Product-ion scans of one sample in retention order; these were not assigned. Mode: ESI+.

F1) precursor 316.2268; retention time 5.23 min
{299.221, 10} {299.203, 19} {282.188, 6} {257.182, 4} {256.201, 11} {227.184, 2} {227.171, 10} {208.148, 3} {203.144, 17} {199.178, 47} {157.112, 4} {140.083, 7} {86.098, 100} {70.067, 33} {60.063, 3}

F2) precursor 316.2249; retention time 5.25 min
{299.208, 15} {257.189, 2} {256.208, 2} {227.192, 3} {227.177, 11} {203.140, 24} {199.179, 53} {129.104, 2} {112.085, 3} {86.098, 100} {70.068, 15}

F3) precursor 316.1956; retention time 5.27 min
{299.205, 13} {257.188, 2} {256.196, 4} {227.176, 16} {225.171, 4} {203.141, 23} {199.181, 61} {112.087, 2} {86.098, 100} {70.067, 10}

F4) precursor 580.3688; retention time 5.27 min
{316.228, 82} {302.139, 18} {266.157, 15} {265.161, 57} {227.176, 100} {207.071, 10} {203.141, 29} {199.180, 86} {166.084, 4} {144.087, 3} {144.077, 3} {86.101, 15} {86.090, 9}

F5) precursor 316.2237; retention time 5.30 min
{316.220, 9} {299.214, 2} {299.198, 2} {227.173, 24} {203.139, 18} {199.180, 52} {86.098, 100} {70.068, 8}

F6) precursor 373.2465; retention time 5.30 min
{357.064, 48} {283.049, 25} {270.992, 6} {270.972, 12} {268.997, 100} {268.004, 19} {267.009, 41} {252.966, 49} {251.971, 10} {250.984, 18} {248.991, 8} {224.932, 11} {192.996, 14} {185.132, 8} {180.960, 10} {157.136, 14} {73.049, 32} {72.083, 15}

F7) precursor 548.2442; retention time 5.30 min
{548.239, 100} {383.167, 17} {311.186, 3} {294.008, 3} {285.112, 11}

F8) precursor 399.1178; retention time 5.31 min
{399.117, 22} {260.965, 7} {214.955, 10} {199.056, 100} {140.916, 7} {125.069, 24}

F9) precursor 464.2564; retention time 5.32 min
{446.189, 100} {410.223, 14} {380.227, 63} {287.161, 17} {280.135, 17} {269.143, 9} {251.134, 21} {236.080, 10} {235.077, 10} {233.124, 5} {223.052, 15} {221.133, 41} {170.084, 21} {170.069, 4} {122.054, 15}

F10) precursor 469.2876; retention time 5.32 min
{469.288, 100} {439.150, 23} {385.172, 11} {265.167, 50} {72.084, 2}

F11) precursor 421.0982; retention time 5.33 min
{421.098, 100} {299.093, 39} {267.103, 14} {221.133, 35} {208.020, 4} {173.094, 27} {173.083, 4} {143.078, 3} {86.099, 21} {84.084, 8} {70.067, 36}

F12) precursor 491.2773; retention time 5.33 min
{455.193, 18} {455.172, 10} {437.230, 10} {437.172, 32} {407.244, 67} {407.167, 100} {399.028, 14} {312.215, 16} {312.187, 12} {291.168, 16} {264.192, 8} {264.171, 41} {263.166, 43} {244.090, 15} {231.134, 25} {213.068, 10} {198.107, 29} {164.109, 27}

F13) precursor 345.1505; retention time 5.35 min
{345.155, 35} {299.148, 4} {198.064, 12} {196.102, 6} {183.091, 100} {169.076, 6} {154.069, 22} {152.081, 15} {152.066, 5} {110.070, 47} {86.097, 14}

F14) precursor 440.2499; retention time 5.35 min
{440.254, 65} {422.186, 9} {422.141, 90} {348.020, 24} {309.151, 100} {281.143, 44} {213.119, 6} {168.078, 61} {155.080, 16} {136.079, 5} {124.084, 35} {86.100, 8}

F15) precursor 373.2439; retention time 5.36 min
{357.068, 43} {355.081, 12} {283.061, 13} {283.040, 13} {280.979, 17} {268.999, 100} {268.002, 13} {267.015, 13} {266.992, 10} {252.971, 23} {252.960, 8} {251.971, 8} {250.988, 12} {250.972, 8} {209.034, 9} {185.121, 21} {75.048, 9} {73.049, 20}

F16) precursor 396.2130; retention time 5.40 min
{306.136, 25} {283.135, 46} {215.147, 16} {215.125, 40} {187.157, 10} {187.142, 49} {182.082, 100} {165.059, 37} {152.113, 71} {149.021, 4} {142.124, 58} {136.073, 27} {123.044, 4} {86.100, 27}

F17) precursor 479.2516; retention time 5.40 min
{479.249, 100} {346.181, 30} {279.136, 70} {136.078, 28} {72.080, 3} {70.071, 3} {70.064, 7}

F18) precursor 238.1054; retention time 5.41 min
{238.107, 100} {177.998, 12} {177.987, 14} {147.988, 13} {147.972, 4} {146.972, 17} {139.041, 8} {139.030, 4} {131.004, 12} {124.041, 4} {124.034, 12} {118.940, 4} {115.961, 27} {114.947, 12} {89.942, 3} {86.952, 7} {72.938, 35} {55.936, 46}

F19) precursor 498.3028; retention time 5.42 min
{498.301, 100} {406.133, 7} {283.134, 1} {175.117, 7} {158.092, 6} {84.086, 4} {84.047, 1} {72.081, 4} {70.075, 3}

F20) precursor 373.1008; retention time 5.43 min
{357.070, 24} {355.163, 27} {309.141, 35} {270.993, 11} {268.998, 100} {268.003, 13} {267.985, 8} {267.012, 18} {266.995, 22} {252.986, 15} {252.963, 41} {250.994, 8} {250.971, 46} {207.028, 9} {204.999, 17} {192.994, 9} {158.098, 29} {73.048, 38}

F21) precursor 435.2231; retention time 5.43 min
{435.225, 100} {405.217, 15} {322.154, 4} {322.139, 16} {292.132, 18} {279.127, 5} {231.106, 8} {231.094, 12} {225.089, 12} {225.078, 4} {207.076, 6} {168.073, 1} {138.048, 4} {136.082, 4} {136.069, 8} {116.070, 3}

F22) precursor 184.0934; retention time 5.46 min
{184.097, 100} {169.072, 37} {156.072, 10} {141.060, 12} {128.055, 7} {127.063, 9} {116.059, 17} {115.059, 22} {90.041, 14} {84.961, 6} {71.931, 5} {56.949, 3}

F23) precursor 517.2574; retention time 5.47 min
{481.209, 33} {416.221, 62} {401.960, 46} {362.010, 29} {231.115, 81} {231.103, 35} {214.085, 100} {214.040, 67} {188.072, 31} {183.083, 41} {168.084, 30} {158.103, 19} {158.092, 10} {154.068, 28}

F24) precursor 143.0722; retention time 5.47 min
{143.070, 80} {141.062, 5} {128.048, 13} {117.049, 10} {115.052, 100} {113.041, 2} {104.054, 9} {99.027, 2} {91.054, 2} {89.037, 53} {77.037, 14} {75.023, 10} {65.037, 5} {63.032, 4} {63.023, 17} {60.989, 18} {55.056, 5}

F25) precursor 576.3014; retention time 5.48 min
{516.169, 3} {346.200, 40} {346.170, 4} {231.111, 35} {229.119, 66} {214.085, 13} {201.122, 100} {188.074, 4} {183.109, 5} {168.083, 6} {158.099, 20} {156.106, 3} {156.098, 3} {143.071, 2} {141.102, 8} {118.085, 2} {86.097, 6}

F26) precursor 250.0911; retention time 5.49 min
{223.058, 40} {188.909, 18} {168.075, 29} {159.096, 28} {158.098, 100} {157.082, 22} {156.082, 6} {156.012, 11} {143.075, 79} {143.067, 11} {142.070, 47} {129.076, 15} {128.059, 10} {128.045, 30} {117.068, 14} {116.063, 14} {115.062, 9} {56.967, 13}

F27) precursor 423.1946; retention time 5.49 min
{377.078, 4} {242.995, 13} {231.132, 32} {231.115, 47} {219.986, 6} {214.086, 34} {193.099, 3} {180.068, 11} {168.079, 32} {167.076, 5} {158.099, 100} {156.080, 3} {154.067, 11} {146.060, 8} {144.084, 3} {143.074, 28} {136.079, 2} {130.070, 24}

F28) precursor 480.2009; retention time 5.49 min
{426.215, 15} {342.077, 32} {342.056, 5} {269.058, 86} {267.136, 16} {247.114, 4} {237.114, 4} {231.113, 72} {223.054, 30} {214.087, 48} {188.076, 24} {168.087, 34} {158.096, 100} {146.066, 9} {143.071, 36} {130.064, 4}

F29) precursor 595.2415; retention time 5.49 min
{499.163, 100} {365.113, 7} {355.072, 2} {342.099, 5} {342.081, 11} {342.065, 10} {269.083, 6} {269.062, 39} {251.054, 6} {231.115, 77} {225.066, 10} {223.048, 16} {214.085, 36} {188.068, 16} {158.095, 35} {143.075, 2}

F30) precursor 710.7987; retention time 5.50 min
{500.184, 5} {500.165, 31} {499.159, 100} {426.126, 4} {343.082, 16} {342.076, 33} {270.062, 13} {269.062, 32} {232.117, 23} {231.112, 82} {225.075, 3} {223.056, 6} {214.091, 15} {214.074, 3} {188.072, 10} {159.101, 4} {158.097, 32} {143.072, 6}

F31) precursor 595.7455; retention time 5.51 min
{500.165, 29} {499.175, 74} {499.150, 17} {343.065, 5} {342.089, 52} {342.057, 5} {269.059, 67} {231.114, 100} {223.061, 15} {223.049, 6} {214.080, 19} {187.125, 7} {159.098, 13} {158.102, 34} {158.094, 35} {143.073, 9}

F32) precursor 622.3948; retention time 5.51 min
{232.114, 58} {231.113, 100} {215.090, 8} {214.094, 14} {214.084, 32} {189.066, 5} {188.076, 5} {188.064, 5} {185.099, 5} {169.083, 15} {168.080, 19} {158.094, 50} {146.059, 14} {143.075, 2}

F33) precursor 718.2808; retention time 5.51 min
{718.287, 23} {515.134, 55} {480.082, 17} {461.225, 12} {386.087, 17} {358.053, 33} {286.029, 20} {269.071, 13} {231.115, 100} {214.081, 21} {188.063, 23} {168.077, 5} {158.099, 34}

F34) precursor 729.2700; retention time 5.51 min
{499.169, 100} {499.109, 4} {482.127, 4} {342.072, 37} {269.108, 4} {269.059, 49} {267.056, 4} {253.106, 2} {231.107, 15} {223.057, 6} {158.095, 24}

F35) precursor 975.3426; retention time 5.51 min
{745.232, 100} {744.253, 7} {744.215, 7} {742.854, 3} {515.138, 83} {514.152, 7} {471.159, 3} {470.125, 3} {442.128, 3} {386.085, 4} {358.041, 15} {357.026, 2} {314.068, 5} {313.052, 4} {286.037, 3} {285.034, 6} {231.109, 9} {158.096, 8}

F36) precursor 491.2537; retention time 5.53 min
{361.102, 7} {261.184, 26} {243.169, 4} {231.113, 100} {214.085, 35} {196.082, 3} {188.074, 12} {188.061, 6} {168.084, 3} {168.074, 6} {158.095, 59} {154.066, 6} {148.095, 19} {146.064, 6} {144.080, 5} {143.075, 10} {130.086, 3} {130.068, 5}

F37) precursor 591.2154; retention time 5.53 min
{591.223, 6} {499.184, 43} {499.162, 43} {499.143, 27} {361.109, 74} {342.075, 51} {269.057, 100} {231.104, 10} {223.070, 6} {223.053, 6} {196.044, 5} {158.098, 43}

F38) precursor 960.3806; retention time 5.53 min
{730.283, 66} {729.277, 21} {500.150, 24} {499.162, 100} {343.091, 11} {342.073, 18} {269.068, 13}

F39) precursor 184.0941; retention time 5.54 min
{184.095, 100} {182.074, 7} {169.077, 26} {168.066, 7} {168.058, 6} {157.081, 5} {155.082, 4} {142.059, 6} {141.049, 17} {140.049, 4} {129.066, 2} {128.063, 15} {116.058, 42} {115.053, 19} {113.042, 3} {90.044, 8} {57.946, 4} {56.942, 3}

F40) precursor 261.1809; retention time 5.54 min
{243.172, 2} {158.080, 7} {148.096, 62} {144.077, 5} {130.086, 37} {102.057, 9} {86.098, 100} {84.048, 10} {74.062, 33} {69.072, 26} {58.069, 2} {57.060, 4} {56.053, 18}

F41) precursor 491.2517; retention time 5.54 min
{407.152, 3} {399.011, 2} {361.104, 2} {261.182, 27} {243.175, 4} {231.113, 100} {214.088, 32} {188.072, 18} {168.084, 12} {158.097, 54} {157.092, 3} {156.084, 2} {154.067, 6} {148.095, 13} {143.072, 7} {130.093, 3} {130.068, 8} {86.101, 4}

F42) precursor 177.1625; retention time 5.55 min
{131.000, 65} {122.949, 9} {112.988, 32} {98.977, 28} {84.962, 59} {82.988, 11} {82.981, 39} {72.937, 48} {71.951, 43} {71.927, 7} {60.988, 9} {56.967, 100} {55.938, 60} {54.988, 12}

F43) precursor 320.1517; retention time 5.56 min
{182.086, 18} {159.121, 100} {159.106, 17} {158.116, 57} {90.054, 4} {87.100, 34} {86.099, 94} {70.071, 11} {69.074, 21}

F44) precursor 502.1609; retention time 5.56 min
{502.157, 22} {340.130, 100} {253.100, 5} {61.016, 5}

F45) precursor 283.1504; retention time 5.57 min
{200.960, 12} {170.041, 100} {167.009, 11} {118.918, 5}

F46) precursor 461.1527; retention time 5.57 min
{461.154, 71} {371.128, 4} {371.111, 4} {314.102, 5} {245.127, 6} {231.111, 100} {224.047, 4} {214.086, 33} {188.071, 14} {186.094, 3} {168.079, 10} {158.096, 48} {157.091, 3} {154.069, 4} {146.093, 3} {146.061, 3} {143.069, 9} {130.068, 4}

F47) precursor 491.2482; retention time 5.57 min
{399.028, 5} {361.086, 8} {261.175, 15} {231.113, 100} {230.142, 6} {214.086, 26} {188.071, 12} {170.091, 4} {168.092, 4} {168.077, 6} {158.094, 70} {156.080, 6} {154.072, 5} {148.094, 6} {144.086, 3} {143.071, 8} {132.109, 3} {130.064, 12}

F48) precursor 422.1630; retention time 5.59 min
{386.146, 22} {356.138, 14} {278.126, 100} {277.114, 56} {232.118, 23} {231.127, 6} {220.060, 6} {193.068, 60} {192.064, 31} {183.090, 5} {167.089, 10} {165.072, 10} {158.093, 19} {157.083, 9} {143.075, 13} {141.069, 9} {120.084, 8} {97.031, 22}

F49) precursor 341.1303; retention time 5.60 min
{295.174, 20} {265.062, 38} {251.047, 28} {228.093, 18} {168.076, 23} {167.081, 23} {165.077, 15} {164.062, 15} {158.969, 7} {158.100, 100} {156.024, 66} {152.056, 87} {143.076, 35} {131.005, 30} {130.065, 20} {91.053, 42}

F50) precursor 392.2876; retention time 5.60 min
{249.155, 20} {211.140, 18} {183.152, 41} {167.027, 24} {150.028, 42} {149.023, 100} {136.080, 7} {122.033, 7} {70.069, 16}

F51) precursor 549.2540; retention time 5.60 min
{549.251, 10} {231.113, 100} {214.088, 30} {188.070, 28} {186.114, 9} {170.096, 8} {168.081, 15} {158.118, 6} {158.097, 56} {146.065, 2}

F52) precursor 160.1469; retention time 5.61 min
{86.098, 100} {70.066, 2} {69.072, 62} {58.068, 5} {57.061, 15} {56.947, 3} {56.053, 18}

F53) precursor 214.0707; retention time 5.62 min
{196.074, 9} {186.074, 3} {172.081, 3} {168.078, 100} {167.075, 67} {166.066, 11} {154.067, 29} {153.063, 4} {141.075, 3} {141.053, 20} {140.051, 7} {139.053, 5} {130.066, 6} {128.058, 5} {128.048, 5} {127.053, 5} {117.065, 3} {115.056, 3}

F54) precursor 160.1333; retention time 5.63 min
{97.971, 2} {86.098, 100} {70.068, 3} {69.072, 68} {67.057, 2} {58.069, 7} {57.061, 20} {56.945, 4} {56.053, 20} {55.938, 2}

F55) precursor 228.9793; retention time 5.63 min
{183.090, 100} {182.091, 18} {168.087, 2} {168.063, 15} {167.078, 16} {159.079, 9} {156.079, 17} {146.062, 4} {146.054, 7} {141.052, 6} {137.011, 6} {136.990, 4} {136.931, 19} {128.061, 10} {118.920, 41} {115.054, 33} {107.004, 6} {70.067, 11}

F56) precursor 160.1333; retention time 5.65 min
{160.134, 3} {86.098, 100} {70.068, 4} {69.073, 71} {69.038, 2} {58.068, 8} {57.061, 23} {56.946, 4} {56.053, 23}

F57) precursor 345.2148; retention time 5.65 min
{328.075, 51} {282.178, 59} {229.122, 32} {212.103, 10} {200.138, 100} {197.088, 20} {187.118, 29} {183.108, 19} {169.099, 9} {166.085, 64} {155.118, 9} {155.109, 18} {86.098, 10} {72.082, 81}

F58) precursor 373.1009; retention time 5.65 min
{357.066, 85} {283.059, 14} {283.048, 12} {282.040, 7} {270.974, 24} {268.993, 100} {268.000, 29} {267.012, 10} {266.994, 31} {265.014, 10} {252.964, 56} {250.951, 7} {224.928, 9} {209.026, 8} {147.058, 9} {133.015, 13} {75.046, 8} {73.050, 19}

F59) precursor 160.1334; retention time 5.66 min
{86.097, 100} {71.075, 3} {70.067, 4} {69.072, 81} {67.058, 3} {58.068, 7} {57.060, 30} {56.946, 3} {56.052, 38} {55.057, 4}

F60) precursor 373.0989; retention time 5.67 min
{357.065, 64} {327.130, 9} {283.075, 10} {283.067, 6} {283.044, 20} {281.052, 6} {268.998, 100} {268.017, 9} {267.993, 9} {267.000, 52} {252.963, 37} {251.002, 6} {250.979, 15} {207.026, 5} {168.077, 6} {74.051, 6} {73.057, 7} {73.047, 11}

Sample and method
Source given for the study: vinegar
Instrument: Agilent 5977B,  TripleTOF5600
Material: commercial vinegar
Dataset: Comprehensive Metabolomic Comparison of Five Cereal Vinegars Using Non-Targeted and Chemical Isotope Labeling LC-MS Analysis
